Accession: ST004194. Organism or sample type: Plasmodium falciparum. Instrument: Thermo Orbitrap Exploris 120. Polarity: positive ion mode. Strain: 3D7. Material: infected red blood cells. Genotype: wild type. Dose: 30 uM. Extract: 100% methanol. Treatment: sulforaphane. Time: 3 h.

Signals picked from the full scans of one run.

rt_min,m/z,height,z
16.63,197.101,4.0e5,-
16.64,116.071,9.0e5,-
16.64,349.231,8.6e5,1
16.64,157.108,3.1e5,-
16.66,158.092,6.8e5,-
16.66,212.088,5.6e5,-
16.66,175.125,3.7e5,-
16.66,70.065,2.6e5,-
16.68,175.123,9.9e5,-
16.68,175.114,6.4e5,-
16.68,174.087,3.2e5,-
16.69,130.097,6.8e5,-
16.69,112.087,3.3e5,-
16.69,175.128,2.5e5,-
16.71,432.307,1.9e6,1
16.71,176.116,1.5e6,1
16.71,212.089,5.5e5,-
16.71,175.112,3.9e5,-
16.71,212.085,3.2e5,-
16.71,175.127,3.1e5,-
16.72,599.402,1.6e6,-
16.74,238.115,2.3e5,-
16.75,127.098,9.0e5,-
16.77,166.089,1.7e6,-
16.77,123.055,1.7e6,-
16.77,102.055,9.8e5,-
16.77,212.103,4.5e5,-
16.77,597.295,3.1e5,-
16.80,171.113,2.2e6,-
16.84,146.081,2.7e5,-
16.86,88.076,9.9e5,-
16.86,89.107,4.6e5,-
16.86,145.133,4.0e5,-
16.87,212.089,6.8e5,-
16.89,301.179,2.7e5,-
16.95,102.055,1.2e6,-
16.98,171.113,2.2e6,-
17.01,166.089,1.5e6,-
17.03,102.055,1.2e6,-
17.04,171.113,2.3e6,-
17.06,190.107,2.2e5,-
17.11,171.113,2.3e6,-
17.11,104.071,1.2e6,-
17.11,122.081,7.8e5,-
17.11,289.093,4.2e5,1
17.15,239.139,6.9e5,1
17.15,186.124,4.4e5,-
17.15,97.076,2.4e5,-
17.17,104.071,1.4e6,1
17.18,213.092,2.7e5,-
17.18,100.039,2.7e5,-
17.20,212.090,7.5e5,-
17.21,72.044,4.8e5,-
17.23,102.055,1.4e6,-
17.23,289.097,7.4e5,-
17.24,89.071,1.5e6,-
17.24,128.071,7.7e5,-
17.26,123.055,1.8e6,-
17.26,72.081,1.4e6,-
17.26,88.076,1.0e6,-
17.27,284.197,4.3e5,-
17.29,290.089,7.0e5,1
17.29,212.082,2.3e5,-
17.31,241.155,5.4e5,-
17.34,257.153,1.2e6,-
17.38,166.089,1.6e6,-
17.38,212.088,8.8e5,-
17.40,194.084,4.7e5,-
17.41,212.102,8.5e5,-
17.46,118.086,2.4e6,-
17.46,213.095,8.0e5,-
17.49,250.051,7.5e5,-
17.51,413.289,9.9e5,-
17.52,74.060,6.0e5,-
17.52,238.099,4.0e5,-
17.57,212.106,2.9e5,-
17.60,72.081,1.6e6,-
17.60,115.123,1.6e6,1
17.60,166.089,1.4e6,-
17.60,234.077,1.4e6,-
17.60,307.212,6.1e5,-
17.62,211.108,2.9e5,-
17.63,445.165,2.3e5,-
17.65,212.100,7.3e5,-
17.66,420.296,2.3e5,-
17.69,166.050,5.0e5,-
17.69,392.228,2.7e5,-
17.71,171.113,2.4e6,-
17.71,102.055,1.5e6,-
17.71,277.180,8.6e5,1
17.71,526.372,6.1e5,2
17.71,459.272,5.3e5,1
17.71,311.185,3.7e5,-
17.71,268.154,3.7e5,-
17.71,289.249,3.6e5,-
17.71,239.128,3.3e5,-
17.71,356.243,2.6e5,-
17.71,332.207,2.5e5,-
17.71,221.117,2.3e5,-
17.72,226.180,2.1e6,-
